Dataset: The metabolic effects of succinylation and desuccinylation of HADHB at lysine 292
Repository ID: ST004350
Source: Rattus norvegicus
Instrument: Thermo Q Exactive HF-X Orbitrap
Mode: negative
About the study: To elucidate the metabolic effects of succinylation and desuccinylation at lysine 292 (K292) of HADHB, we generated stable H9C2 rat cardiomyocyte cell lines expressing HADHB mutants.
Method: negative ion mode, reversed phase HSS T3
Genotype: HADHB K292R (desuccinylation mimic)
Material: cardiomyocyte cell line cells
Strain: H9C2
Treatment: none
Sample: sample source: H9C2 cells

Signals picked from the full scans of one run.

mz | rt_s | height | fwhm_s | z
572.4774 | 491 | 8.7e5 | 7 | -
843.5132 | 491 | 6.3e5 | 22 | -
743.4844 | 491 | 5.5e5 | 5 | -
842.5015 | 491 | 4.5e5 | 21 | -
817.5021 | 492 | 1.3e6 | 20 | 1
866.4977 | 492 | 7.2e5 | 6 | -
378.2228 | 492 | 6.4e5 | 14 | -
885.5495 | 492 | 5.7e5 | 13 | -
772.5246 | 493 | 5.9e6 | 18 | 1
480.3102 | 493 | 3.1e6 | 16 | 1
764.5192 | 493 | 2.5e6 | 18 | 1
819.5137 | 493 | 1.9e6 | 22 | 1
790.5363 | 493 | 1.7e6 | 21 | -
788.5244 | 493 | 1.4e6 | 19 | 1
745.5014 | 493 | 7.7e5 | 19 | -
841.5050 | 493 | 7.5e5 | 18 | -
714.5103 | 493 | 7.3e5 | 18 | -
515.3477 | 493 | 6.3e5 | 5 | -
82.9457 | 493 | 5.3e5 | 17 | -
118.9257 | 493 | 5.1e5 | 7 | -
500.2774 | 493 | 5.1e5 | 21 | -
857.5189 | 493 | 5.1e5 | 8 | 1
388.2519 | 493 | 4.7e5 | 14 | -
767.4893 | 493 | 4.2e5 | 5 | -
323.2578 | 494 | 3.9e6 | 5 | 1
464.3133 | 494 | 3.5e6 | 19 | 1
774.5459 | 494 | 2.8e6 | 21 | 1
760.5329 | 494 | 9.7e5 | 18 | -
740.5240 | 494 | 7.8e5 | 15 | -
770.5104 | 494 | 5.8e5 | 24 | -
496.3181 | 494 | 5.8e5 | 7 | -
460.3436 | 494 | 5.7e5 | 8 | -
457.3464 | 494 | 5.7e5 | 5 | -
762.5028 | 495 | 2.0e6 | 19 | 1
613.5433 | 495 | 1.7e6 | 3 | -
595.1563 | 495 | 1.2e6 | 4 | 1
80.2790 | 495 | 6.2e5 | 17 | -
744.4969 | 495 | 5.3e5 | 14 | -
708.5013 | 495 | 4.9e5 | 19 | -
421.3682 | 495 | 2.3e6 | 5 | 1
